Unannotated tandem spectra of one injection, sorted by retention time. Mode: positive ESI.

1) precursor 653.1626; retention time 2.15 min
{123.044, 201}
{139.039, 643}
{165.055, 171}
{189.009, 133}
{291.087, 999}
{329.033, 161}
{347.046, 233}
{461.077, 222}
{479.088, 432}
{480.089, 185}

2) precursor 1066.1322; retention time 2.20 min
{223.095, 239}
{291.088, 66}
{445.110, 999}
{446.114, 267}
{447.112, 52}
{479.090, 67}
{622.031, 57}
{644.008, 923}
{645.015, 209}
{646.025, 54}

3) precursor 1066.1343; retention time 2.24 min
{223.099, 69}
{224.096, 36}
{291.086, 68}
{445.111, 999}
{446.111, 228}
{479.094, 49}
{644.012, 921}
{645.010, 69}

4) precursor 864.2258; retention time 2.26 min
{139.039, 36}
{241.141, 22}
{291.086, 242}
{292.089, 44}
{445.111, 999}
{446.114, 146}
{447.114, 22}
{479.087, 34}

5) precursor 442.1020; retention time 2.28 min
{123.044, 196}
{139.039, 999}
{147.045, 112}
{165.054, 126}
{170.997, 96}
{191.004, 87}
{227.025, 96}
{245.035, 85}
{291.087, 220}
{347.043, 145}

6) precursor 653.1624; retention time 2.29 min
{123.044, 242}
{139.039, 840}
{165.055, 235}
{249.011, 155}
{291.087, 999}
{329.033, 141}
{347.045, 287}
{365.054, 152}
{461.075, 248}
{479.085, 498}

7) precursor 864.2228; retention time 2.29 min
{139.039, 35}
{291.086, 264}
{292.089, 42}
{423.129, 21}
{445.111, 999}
{446.114, 146}
{447.113, 21}
{479.085, 45}

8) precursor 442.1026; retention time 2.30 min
{123.044, 243}
{139.039, 999}
{147.045, 184}
{165.054, 191}
{170.997, 147}
{209.010, 166}
{267.017, 120}
{291.084, 222}
{329.033, 184}
{347.043, 314}

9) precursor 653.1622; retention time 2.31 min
{123.045, 164}
{139.039, 886}
{165.055, 211}
{291.087, 999}
{329.033, 166}
{347.044, 204}
{365.057, 128}
{461.073, 339}
{479.085, 532}
{480.087, 139}

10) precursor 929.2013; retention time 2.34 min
{347.046, 90}
{445.113, 130}
{461.075, 299}
{467.096, 132}
{479.088, 999}
{480.089, 152}
{503.074, 80}
{507.083, 124}
{883.191, 240}
{884.205, 129}

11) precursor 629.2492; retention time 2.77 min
{285.165, 57}
{303.090, 165}
{321.098, 192}
{339.112, 118}
{363.110, 222}
{364.112, 62}
{381.122, 108}
{467.186, 63}
{483.155, 999}
{484.159, 289}

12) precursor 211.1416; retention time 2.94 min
{81.044, 127}
{82.051, 103}
{84.960, 145}
{95.051, 178}
{109.073, 103}
{123.093, 91}
{165.139, 818}
{166.141, 90}
{193.133, 999}
{194.138, 99}

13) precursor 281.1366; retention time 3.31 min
{92.050, 204}
{108.045, 386}
{124.087, 595}
{156.012, 174}
{186.032, 170}
{204.042, 205}
{213.114, 96}
{265.143, 367}
{279.093, 89}
{281.135, 999}

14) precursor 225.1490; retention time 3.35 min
{95.060, 100}
{96.068, 270}
{99.044, 74}
{109.076, 79}
{119.086, 99}
{123.078, 101}
{179.155, 348}
{181.050, 103}
{207.150, 999}
{208.154, 119}

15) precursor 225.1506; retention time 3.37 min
{95.060, 160}
{96.068, 373}
{107.086, 90}
{109.075, 183}
{123.081, 85}
{149.097, 96}
{151.125, 75}
{179.154, 268}
{207.149, 999}
{208.154, 131}

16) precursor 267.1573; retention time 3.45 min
{128.062, 129}
{129.069, 202}
{131.083, 122}
{159.080, 175}
{173.096, 111}
{187.075, 151}
{204.080, 119}
{249.112, 195}
{265.141, 246}
{267.157, 999}

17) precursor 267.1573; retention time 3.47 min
{70.065, 474}
{129.070, 191}
{144.057, 192}
{159.080, 502}
{161.097, 165}
{187.074, 285}
{204.078, 171}
{249.113, 260}
{265.141, 407}
{267.157, 999}

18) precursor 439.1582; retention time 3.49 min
{137.061, 774}
{139.039, 938}
{140.069, 124}
{147.047, 173}
{167.069, 111}
{179.072, 181}
{225.112, 113}
{305.106, 212}
{437.217, 180}
{439.157, 999}

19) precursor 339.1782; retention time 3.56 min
{167.073, 49}
{181.048, 97}
{213.044, 52}
{231.054, 67}
{279.158, 50}
{321.130, 83}
{321.165, 76}
{323.183, 112}
{337.162, 222}
{339.179, 999}

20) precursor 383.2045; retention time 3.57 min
{195.032, 105}
{197.080, 76}
{213.044, 262}
{231.054, 442}
{249.065, 108}
{365.192, 146}
{367.208, 200}
{381.154, 84}
{381.190, 304}
{383.204, 999}

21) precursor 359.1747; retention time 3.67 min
{137.061, 43}
{161.059, 47}
{181.053, 286}
{197.049, 45}
{199.065, 759}
{200.068, 60}
{215.059, 56}
{217.075, 999}
{218.079, 62}
{235.086, 638}

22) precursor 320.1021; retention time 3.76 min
{98.975, 543}
{106.067, 206}
{124.076, 207}
{136.077, 722}
{137.059, 216}
{164.071, 999}
{167.071, 353}
{181.054, 217}
{201.008, 238}
{305.138, 612}

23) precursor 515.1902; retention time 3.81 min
{151.041, 78}
{181.051, 251}
{251.126, 82}
{267.157, 134}
{283.152, 141}
{284.157, 83}
{291.122, 169}
{513.176, 227}
{513.262, 91}
{515.190, 999}

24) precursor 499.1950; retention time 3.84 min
{123.042, 227}
{167.069, 79}
{225.112, 62}
{241.105, 89}
{249.113, 76}
{269.138, 102}
{283.152, 277}
{497.240, 100}
{497.272, 115}
{499.195, 999}

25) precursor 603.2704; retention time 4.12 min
{181.050, 35}
{227.060, 274}
{245.071, 405}
{246.074, 38}
{263.081, 391}
{264.085, 40}
{415.165, 999}
{416.169, 223}
{417.170, 41}
{433.175, 42}

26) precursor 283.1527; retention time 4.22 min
{105.070, 122}
{107.049, 792}
{121.063, 62}
{133.065, 559}
{145.065, 110}
{147.081, 236}
{161.097, 90}
{187.112, 89}
{281.172, 66}
{283.152, 999}

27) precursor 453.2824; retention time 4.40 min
{167.071, 29}
{232.070, 32}
{293.174, 27}
{301.098, 31}
{433.257, 22}
{435.272, 66}
{450.223, 22}
{451.233, 334}
{451.266, 356}
{453.283, 999}

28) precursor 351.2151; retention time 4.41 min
{235.095, 30}
{251.126, 24}
{317.223, 49}
{333.205, 161}
{334.208, 32}
{335.234, 148}
{336.236, 21}
{349.164, 63}
{349.198, 45}
{351.215, 999}

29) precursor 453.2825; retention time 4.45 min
{167.071, 14}
{393.225, 24}
{433.222, 25}
{433.258, 32}
{435.268, 35}
{450.220, 20}
{450.258, 22}
{451.234, 287}
{451.267, 412}
{453.283, 999}

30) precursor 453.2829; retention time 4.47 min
{251.123, 15}
{393.225, 18}
{414.305, 12}
{433.222, 28}
{433.255, 33}
{435.271, 36}
{450.256, 16}
{451.233, 279}
{451.268, 400}
{453.283, 999}

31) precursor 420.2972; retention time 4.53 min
{107.050, 479}
{109.102, 670}
{123.043, 503}
{125.060, 511}
{125.096, 999}
{155.108, 601}
{229.148, 966}
{249.145, 692}
{265.108, 528}
{405.189, 481}

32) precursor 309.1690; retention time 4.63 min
{107.050, 246}
{131.049, 424}
{133.065, 118}
{138.128, 235}
{147.081, 86}
{159.080, 106}
{173.096, 156}
{292.229, 999}
{293.231, 202}
{309.169, 835}

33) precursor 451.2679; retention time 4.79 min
{251.126, 34}
{335.149, 53}
{335.182, 71}
{393.225, 39}
{433.227, 35}
{433.257, 85}
{435.273, 77}
{449.220, 147}
{449.253, 354}
{451.267, 999}

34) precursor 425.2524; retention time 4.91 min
{123.042, 135}
{125.097, 100}
{167.070, 82}
{267.123, 96}
{351.218, 204}
{377.195, 78}
{422.264, 97}
{423.202, 241}
{423.235, 999}
{425.252, 472}

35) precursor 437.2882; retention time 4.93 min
{235.095, 22}
{279.158, 21}
{377.232, 35}
{417.229, 20}
{417.263, 24}
{419.248, 25}
{419.279, 74}
{420.285, 29}
{435.238, 585}
{437.289, 999}

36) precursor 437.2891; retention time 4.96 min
{279.164, 32}
{335.184, 30}
{377.233, 41}
{417.227, 35}
{417.264, 35}
{419.276, 94}
{420.282, 25}
{435.237, 828}
{435.270, 488}
{437.289, 999}

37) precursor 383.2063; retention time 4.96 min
{99.046, 92}
{121.102, 84}
{123.043, 90}
{123.081, 94}
{125.098, 103}
{165.093, 87}
{193.124, 85}
{381.190, 427}
{381.227, 999}
{383.205, 603}

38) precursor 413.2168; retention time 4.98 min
{121.101, 91}
{125.096, 117}
{149.095, 76}
{167.108, 115}
{209.119, 83}
{211.094, 76}
{410.262, 174}
{411.235, 281}
{411.270, 144}
{413.217, 999}

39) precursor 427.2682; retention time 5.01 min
{99.045, 44}
{137.097, 52}
{153.092, 44}
{155.106, 54}
{351.216, 262}
{352.221, 71}
{424.239, 52}
{425.217, 341}
{425.252, 231}
{427.268, 999}

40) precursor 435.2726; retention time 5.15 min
{227.129, 27}
{251.128, 20}
{319.154, 55}
{335.186, 66}
{377.194, 19}
{377.233, 21}
{417.264, 40}
{433.224, 89}
{433.258, 117}
{435.273, 999}

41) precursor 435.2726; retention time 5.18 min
{251.128, 24}
{319.154, 95}
{320.157, 15}
{335.184, 59}
{377.195, 24}
{377.229, 18}
{417.262, 30}
{433.228, 63}
{433.257, 123}
{435.274, 999}

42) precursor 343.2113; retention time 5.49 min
{105.069, 71}
{119.086, 73}
{133.101, 101}
{139.112, 68}
{141.092, 64}
{153.091, 91}
{163.114, 122}
{193.123, 125}
{211.134, 102}
{343.210, 999}

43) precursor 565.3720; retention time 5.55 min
{251.126, 37}
{349.163, 21}
{351.182, 24}
{363.215, 22}
{447.273, 58}
{449.292, 52}
{507.330, 28}
{562.346, 99}
{563.357, 904}
{565.374, 999}

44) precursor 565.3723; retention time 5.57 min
{125.097, 26}
{251.127, 55}
{447.274, 50}
{449.289, 77}
{450.292, 22}
{505.316, 34}
{507.329, 46}
{562.346, 79}
{563.358, 881}
{565.374, 999}

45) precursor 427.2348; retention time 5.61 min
{107.086, 335}
{121.102, 214}
{123.081, 186}
{125.097, 578}
{127.114, 185}
{139.112, 221}
{145.103, 240}
{191.108, 193}
{424.242, 257}
{425.252, 999}

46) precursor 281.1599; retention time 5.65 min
{107.050, 204}
{117.070, 110}
{133.066, 199}
{183.082, 119}
{197.060, 141}
{199.077, 245}
{211.077, 999}
{212.080, 137}
{213.091, 150}
{225.092, 215}

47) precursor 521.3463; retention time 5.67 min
{142.939, 36}
{149.096, 29}
{335.184, 42}
{363.218, 39}
{503.337, 60}
{505.316, 39}
{518.287, 68}
{518.317, 68}
{519.298, 829}
{521.346, 999}

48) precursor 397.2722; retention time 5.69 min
{107.086, 67}
{119.086, 57}
{125.096, 73}
{147.118, 82}
{149.097, 61}
{163.112, 79}
{209.118, 84}
{395.211, 96}
{395.243, 251}
{397.273, 999}

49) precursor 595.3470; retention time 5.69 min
{211.079, 125}
{379.212, 381}
{380.218, 128}
{477.248, 169}
{493.197, 130}
{511.206, 192}
{529.217, 282}
{592.340, 163}
{593.334, 999}
{595.347, 694}

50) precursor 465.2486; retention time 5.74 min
{123.081, 81}
{125.096, 73}
{135.081, 74}
{193.124, 78}
{249.111, 91}
{249.149, 73}
{351.217, 78}
{462.264, 80}
{463.269, 999}
{465.250, 946}

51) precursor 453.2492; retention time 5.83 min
{125.096, 99}
{209.116, 68}
{211.096, 56}
{227.127, 57}
{335.184, 68}
{433.261, 60}
{450.260, 98}
{450.292, 113}
{451.269, 999}
{453.250, 540}

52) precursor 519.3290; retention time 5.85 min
{125.097, 24}
{319.151, 24}
{335.186, 30}
{403.213, 22}
{461.254, 34}
{501.320, 29}
{503.331, 27}
{517.284, 251}
{517.315, 311}
{519.330, 999}

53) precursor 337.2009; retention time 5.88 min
{109.065, 71}
{109.102, 62}
{125.097, 85}
{135.082, 76}
{137.097, 70}
{209.080, 92}
{317.218, 67}
{335.186, 298}
{335.221, 999}
{337.201, 846}

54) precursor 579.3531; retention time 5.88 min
{363.218, 156}
{379.214, 79}
{437.253, 165}
{461.253, 101}
{463.269, 237}
{519.296, 78}
{521.312, 149}
{576.324, 124}
{577.337, 847}
{579.353, 999}

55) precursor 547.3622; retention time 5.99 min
{125.097, 25}
{137.097, 25}
{191.106, 28}
{193.120, 31}
{249.148, 26}
{333.170, 32}
{391.209, 24}
{544.334, 36}
{545.345, 349}
{547.363, 999}

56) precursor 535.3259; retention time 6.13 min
{191.106, 98}
{193.121, 78}
{249.147, 94}
{319.190, 76}
{351.218, 70}
{417.226, 145}
{532.364, 85}
{533.312, 871}
{533.384, 465}
{535.326, 999}

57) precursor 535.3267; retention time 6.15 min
{191.107, 96}
{249.149, 70}
{277.182, 80}
{333.208, 88}
{393.230, 77}
{417.230, 120}
{532.300, 83}
{533.312, 926}
{533.382, 569}
{535.327, 999}

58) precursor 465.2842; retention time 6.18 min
{93.071, 82}
{107.086, 85}
{147.119, 74}
{249.151, 89}
{265.145, 84}
{347.186, 74}
{349.202, 264}
{463.271, 926}
{463.302, 515}
{465.285, 999}

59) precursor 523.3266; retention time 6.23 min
{119.087, 32}
{125.099, 48}
{153.092, 46}
{211.097, 81}
{317.213, 37}
{333.207, 53}
{335.221, 128}
{520.334, 200}
{521.312, 398}
{523.327, 999}

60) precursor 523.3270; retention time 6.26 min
{127.113, 43}
{133.103, 48}
{163.112, 55}
{211.096, 176}
{333.207, 115}
{335.222, 307}
{336.226, 49}
{520.335, 273}
{521.315, 479}
{523.327, 999}

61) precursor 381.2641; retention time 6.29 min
{95.086, 76}
{149.098, 89}
{155.107, 74}
{163.115, 69}
{167.107, 83}
{193.124, 89}
{233.156, 73}
{379.211, 224}
{379.249, 292}
{381.263, 999}

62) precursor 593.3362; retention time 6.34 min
{125.096, 193}
{171.104, 116}
{227.131, 161}
{351.184, 114}
{377.199, 141}
{409.223, 147}
{590.339, 162}
{590.388, 125}
{591.350, 885}
{593.335, 999}

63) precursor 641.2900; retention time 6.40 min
{227.130, 868}
{331.192, 182}
{335.222, 971}
{336.226, 197}
{453.183, 949}
{454.188, 238}
{471.193, 310}
{638.388, 220}
{639.341, 444}
{641.291, 999}

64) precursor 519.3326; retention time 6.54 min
{125.097, 52}
{211.096, 98}
{333.207, 135}
{335.222, 102}
{403.248, 91}
{404.252, 34}
{431.253, 82}
{449.261, 67}
{517.316, 434}
{519.332, 999}

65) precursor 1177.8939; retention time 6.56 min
{339.272, 60}
{357.282, 999}
{358.286, 246}
{359.289, 34}
{375.292, 192}
{376.295, 46}
{767.585, 23}
{785.596, 108}
{786.601, 60}

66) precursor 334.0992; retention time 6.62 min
{77.040, 24}
{105.035, 529}
{106.038, 37}
{149.061, 999}
{150.065, 111}
{160.992, 103}
{179.004, 119}
{197.014, 114}
{215.025, 78}
{267.056, 26}

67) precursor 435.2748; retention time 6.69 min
{123.083, 24}
{145.103, 27}
{147.118, 25}
{217.121, 27}
{223.098, 23}
{249.150, 33}
{432.253, 35}
{433.260, 334}
{433.290, 189}
{435.276, 999}

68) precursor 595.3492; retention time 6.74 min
{125.097, 67}
{209.118, 59}
{275.128, 237}
{377.200, 50}
{407.245, 85}
{409.223, 105}
{435.239, 75}
{592.359, 102}
{593.363, 446}
{595.350, 999}

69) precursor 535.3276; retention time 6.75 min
{125.098, 33}
{249.150, 33}
{275.130, 47}
{277.181, 31}
{335.219, 44}
{419.249, 43}
{532.373, 184}
{533.319, 377}
{533.384, 999}
{535.330, 479}

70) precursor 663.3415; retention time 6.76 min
{211.095, 38}
{227.129, 63}
{249.112, 140}
{353.231, 29}
{437.219, 104}
{475.236, 176}
{476.237, 48}
{660.385, 36}
{661.397, 180}
{663.341, 999}

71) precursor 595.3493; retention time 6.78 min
{125.096, 103}
{275.129, 490}
{293.213, 77}
{377.196, 114}
{409.223, 94}
{435.272, 91}
{575.285, 84}
{592.355, 189}
{593.362, 767}
{595.350, 999}

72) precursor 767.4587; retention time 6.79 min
{227.130, 46}
{353.232, 58}
{393.268, 42}
{437.220, 72}
{579.356, 106}
{580.357, 46}
{764.427, 65}
{764.461, 58}
{765.442, 241}
{767.459, 999}

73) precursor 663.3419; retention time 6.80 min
{171.105, 85}
{227.130, 116}
{249.112, 179}
{333.208, 98}
{349.200, 109}
{353.233, 115}
{475.235, 150}
{660.387, 271}
{661.398, 839}
{663.348, 999}

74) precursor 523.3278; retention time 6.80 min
{125.098, 138}
{147.118, 99}
{153.093, 127}
{163.113, 95}
{193.159, 88}
{249.112, 87}
{333.209, 249}
{520.333, 368}
{521.313, 979}
{523.326, 999}

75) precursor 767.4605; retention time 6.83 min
{163.113, 41}
{211.094, 37}
{227.129, 103}
{293.216, 40}
{335.222, 35}
{437.221, 63}
{579.357, 79}
{764.446, 137}
{765.437, 380}
{767.460, 999}

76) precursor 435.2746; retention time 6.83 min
{123.080, 55}
{351.135, 71}
{369.139, 50}
{375.259, 56}
{387.153, 54}
{405.167, 164}
{423.177, 143}
{433.261, 339}
{433.295, 249}
{435.276, 999}

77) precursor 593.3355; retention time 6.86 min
{125.098, 123}
{275.128, 647}
{276.131, 128}
{377.197, 127}
{395.205, 143}
{559.288, 190}
{590.351, 215}
{590.401, 205}
{591.353, 999}
{593.339, 796}

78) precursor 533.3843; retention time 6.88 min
{317.175, 68}
{318.181, 18}
{347.219, 17}
{415.284, 30}
{416.287, 16}
{419.248, 21}
{530.357, 46}
{531.302, 112}
{531.369, 659}
{533.385, 999}

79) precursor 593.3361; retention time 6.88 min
{123.043, 127}
{275.127, 440}
{276.130, 121}
{279.142, 122}
{559.291, 133}
{590.345, 224}
{590.376, 198}
{590.411, 203}
{591.353, 999}
{593.339, 921}

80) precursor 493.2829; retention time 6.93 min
{109.102, 120}
{123.044, 199}
{147.117, 123}
{149.097, 136}
{184.075, 456}
{313.274, 119}
{333.209, 200}
{490.287, 194}
{490.323, 120}
{491.303, 999}

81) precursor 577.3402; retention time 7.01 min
{193.121, 152}
{219.102, 192}
{275.128, 907}
{276.131, 158}
{361.202, 351}
{363.219, 198}
{419.238, 154}
{575.330, 697}
{575.357, 914}
{577.343, 999}

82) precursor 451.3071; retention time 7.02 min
{109.102, 76}
{121.102, 41}
{155.108, 57}
{235.096, 44}
{313.276, 112}
{333.207, 90}
{335.220, 136}
{448.277, 86}
{449.290, 999}
{451.305, 320}

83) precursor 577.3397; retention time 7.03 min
{219.101, 279}
{249.147, 154}
{275.129, 954}
{276.133, 148}
{361.202, 370}
{363.217, 212}
{419.243, 172}
{574.348, 188}
{575.355, 999}
{577.342, 983}

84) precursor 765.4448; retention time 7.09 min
{133.103, 66}
{227.129, 107}
{277.219, 56}
{293.212, 73}
{353.233, 50}
{577.342, 72}
{579.354, 75}
{762.461, 195}
{763.437, 442}
{765.443, 999}

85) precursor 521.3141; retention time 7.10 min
{125.097, 87}
{151.116, 60}
{191.109, 48}
{195.100, 47}
{209.117, 56}
{365.234, 46}
{518.323, 166}
{518.396, 45}
{519.331, 999}
{521.315, 765}

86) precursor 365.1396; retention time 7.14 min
{93.071, 21}
{105.072, 15}
{119.088, 20}
{123.084, 17}
{135.116, 18}
{163.075, 27}
{347.259, 21}
{363.218, 55}
{363.255, 117}
{365.138, 999}

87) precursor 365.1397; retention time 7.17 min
{79.056, 25}
{81.070, 19}
{105.035, 20}
{107.086, 15}
{133.102, 17}
{165.126, 27}
{209.058, 15}
{319.192, 16}
{363.253, 75}
{365.140, 999}

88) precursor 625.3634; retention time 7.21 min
{393.974, 32}
{475.998, 29}
{477.993, 42}
{540.011, 119}
{541.014, 29}
{558.019, 49}
{622.034, 999}
{623.038, 239}
{623.383, 29}
{625.365, 43}

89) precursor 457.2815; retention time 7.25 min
{95.087, 24}
{109.102, 18}
{189.116, 13}
{313.164, 22}
{333.207, 19}
{351.219, 26}
{454.198, 14}
{455.283, 20}
{455.340, 19}
{457.281, 999}

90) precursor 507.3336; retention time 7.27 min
{133.102, 80}
{135.117, 91}
{147.118, 75}
{165.129, 85}
{211.095, 124}
{335.223, 74}
{504.310, 204}
{504.344, 209}
{505.317, 999}
{507.334, 841}

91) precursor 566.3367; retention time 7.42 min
{121.065, 56}
{125.098, 67}
{249.148, 60}
{347.221, 92}
{379.211, 82}
{447.276, 111}
{505.317, 77}
{563.358, 773}
{564.348, 385}
{566.337, 999}

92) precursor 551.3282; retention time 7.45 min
{125.096, 53}
{135.082, 51}
{193.125, 122}
{209.082, 53}
{291.199, 68}
{363.251, 48}
{548.368, 614}
{549.349, 602}
{549.659, 56}
{551.327, 999}

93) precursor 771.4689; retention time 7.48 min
{133.087, 48}
{144.078, 36}
{171.103, 28}
{227.130, 50}
{245.139, 28}
{253.146, 44}
{291.198, 28}
{768.440, 101}
{769.456, 141}
{771.468, 999}

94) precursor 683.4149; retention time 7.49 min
{121.065, 12}
{133.088, 18}
{177.112, 11}
{227.127, 11}
{247.205, 14}
{291.236, 11}
{680.407, 20}
{680.452, 27}
{681.426, 69}
{683.413, 999}

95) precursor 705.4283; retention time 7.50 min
{89.061, 13}
{133.088, 39}
{171.103, 14}
{227.129, 20}
{277.216, 13}
{365.138, 42}
{547.368, 14}
{702.431, 44}
{703.445, 111}
{705.427, 999}

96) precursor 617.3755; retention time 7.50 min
{133.087, 29}
{393.978, 23}
{413.980, 19}
{455.991, 21}
{476.000, 28}
{477.996, 58}
{540.012, 151}
{558.019, 36}
{615.385, 51}
{617.374, 999}

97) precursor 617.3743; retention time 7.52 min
{393.973, 39}
{415.977, 38}
{455.990, 38}
{475.997, 43}
{477.994, 78}
{540.008, 174}
{558.023, 72}
{614.363, 29}
{615.362, 53}
{617.373, 999}

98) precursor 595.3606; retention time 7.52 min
{121.067, 12}
{123.043, 15}
{133.087, 15}
{165.093, 13}
{177.092, 13}
{319.227, 15}
{592.358, 33}
{592.393, 26}
{593.367, 79}
{595.360, 999}

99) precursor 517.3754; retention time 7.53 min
{125.096, 15}
{171.103, 17}
{227.131, 28}
{245.141, 15}
{311.259, 10}
{481.358, 15}
{514.358, 11}
{515.304, 37}
{515.373, 200}
{517.377, 999}

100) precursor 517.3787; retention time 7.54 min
{97.102, 7}
{125.097, 11}
{171.102, 9}
{227.131, 23}
{311.259, 10}
{481.357, 11}
{514.368, 8}
{515.299, 35}
{515.373, 179}
{517.378, 999}

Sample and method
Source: Homo sapiens
MS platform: maXis
Study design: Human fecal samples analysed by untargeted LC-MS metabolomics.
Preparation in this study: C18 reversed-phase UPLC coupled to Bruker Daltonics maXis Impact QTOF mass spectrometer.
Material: feces
Method: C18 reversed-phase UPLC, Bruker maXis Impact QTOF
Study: ONR - Human- QTOF
Repository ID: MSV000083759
